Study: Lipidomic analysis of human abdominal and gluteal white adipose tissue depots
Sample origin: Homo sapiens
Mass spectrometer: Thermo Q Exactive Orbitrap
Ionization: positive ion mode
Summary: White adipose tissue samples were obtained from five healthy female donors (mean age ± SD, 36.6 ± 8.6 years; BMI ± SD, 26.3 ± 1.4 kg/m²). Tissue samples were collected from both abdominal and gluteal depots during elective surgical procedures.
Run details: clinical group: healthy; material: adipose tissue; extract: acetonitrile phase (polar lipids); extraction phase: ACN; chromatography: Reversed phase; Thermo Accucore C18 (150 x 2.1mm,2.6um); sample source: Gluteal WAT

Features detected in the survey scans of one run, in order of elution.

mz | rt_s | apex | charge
973.659 | 947 | 9.5e4 | -
283.227 | 947 | 5.8e4 | -
905.671 | 949 | 1.8e5 | 1
622.615 | 949 | 1.6e5 | -
863.755 | 949 | 6.6e4 | -
893.800 | 949 | 6.1e4 | -
300.218 | 949 | 6.0e4 | -
888.767 | 952 | 1.3e5 | -
893.723 | 952 | 1.3e5 | 1
457.275 | 952 | 5.9e4 | -
371.102 | 952 | 5.3e4 | -
476.309 | 952 | 4.8e4 | -
812.701 | 955 | 1.9e5 | -
834.681 | 955 | 1.2e5 | -
521.659 | 955 | 7.4e4 | -
696.615 | 955 | 6.8e4 | -
415.107 | 955 | 5.2e4 | -
280.236 | 955 | 4.7e4 | -
725.471 | 957 | 6.1e4 | -
269.175 | 957 | 4.9e4 | -
357.148 | 960 | 3.4e5 | -
879.747 | 960 | 5.8e4 | -
317.886 | 963 | 6.3e4 | -
470.334 | 963 | 5.0e4 | -
880.761 | 965 | 6.9e4 | -
659.484 | 965 | 6.1e4 | -
851.699 | 968 | 6.7e4 | -
474.942 | 968 | 5.3e4 | -
295.213 | 968 | 4.8e4 | -
317.116 | 971 | 8.6e4 | -
750.795 | 971 | 5.8e4 | -
849.775 | 971 | 4.6e4 | -
623.306 | 973 | 5.2e4 | -
255.196 | 973 | 5.1e4 | -
296.231 | 976 | 5.1e4 | -
782.571 | 976 | 4.7e4 | -
687.204 | 979 | 5.3e4 | -
251.165 | 981 | 4.8e4 | -
460.926 | 981 | 4.6e4 | -
483.343 | 984 | 5.4e4 | -
684.805 | 987 | 5.7e4 | -
684.615 | 989 | 1.5e5 | 1
689.571 | 989 | 9.3e4 | -
532.883 | 989 | 5.8e4 | -
287.222 | 989 | 5.6e4 | -
269.176 | 989 | 5.3e4 | -
341.269 | 989 | 4.8e4 | -
481.286 | 989 | 4.4e4 | -
881.763 | 992 | 6.3e4 | -
736.647 | 995 | 1.5e5 | 1
921.755 | 995 | 1.4e5 | 1
916.799 | 995 | 1.4e5 | 1
741.603 | 995 | 1.2e5 | -
578.041 | 995 | 5.1e4 | -
479.108 | 995 | 5.1e4 | -
710.631 | 997 | 1.6e5 | 1
647.560 | 997 | 1.6e5 | -
715.587 | 997 | 1.3e5 | -
457.276 | 997 | 5.5e4 | -
295.213 | 997 | 4.5e4 | -
895.738 | 1000 | 2.7e5 | 1
900.768 | 1000 | 6.3e4 | -
631.810 | 1000 | 5.0e4 | -
267.159 | 1000 | 5.0e4 | -
890.783 | 1003 | 2.5e5 | 1
855.745 | 1003 | 8.3e4 | -
869.722 | 1003 | 6.1e4 | -
267.233 | 1003 | 4.4e4 | -
505.391 | 1005 | 6.3e4 | -
592.543 | 1005 | 5.6e4 | -
294.241 | 1005 | 4.8e4 | -
762.662 | 1008 | 8.4e4 | -
767.619 | 1008 | 7.2e4 | -
665.463 | 1011 | 5.6e4 | -
371.102 | 1013 | 6.1e4 | -
905.722 | 1013 | 5.5e4 | -
565.604 | 1016 | 2.1e5 | -
587.586 | 1016 | 9.4e4 | -
527.406 | 1016 | 6.5e4 | -
446.349 | 1016 | 5.1e4 | -
688.523 | 1016 | 4.8e4 | -
557.447 | 1019 | 7.0e4 | -
578.375 | 1019 | 7.0e4 | -
470.334 | 1019 | 5.3e4 | -
672.628 | 1021 | 1.4e5 | -
926.783 | 1021 | 7.1e4 | -
285.299 | 1021 | 6.3e4 | -
373.296 | 1021 | 5.6e4 | -
729.601 | 1021 | 5.4e4 | -
269.176 | 1021 | 5.0e4 | -
1054.300 | 1024 | 5.2e5 | 1
737.576 | 1024 | 1.7e5 | -
732.619 | 1024 | 1.6e5 | -
650.647 | 1024 | 1.3e5 | -
724.647 | 1024 | 6.9e4 | -
293.174 | 1024 | 5.3e4 | -
576.537 | 1024 | 4.9e4 | -
906.777 | 1027 | 7.3e4 | -
825.775 | 1027 | 6.8e4 | -
931.738 | 1027 | 5.9e4 | -
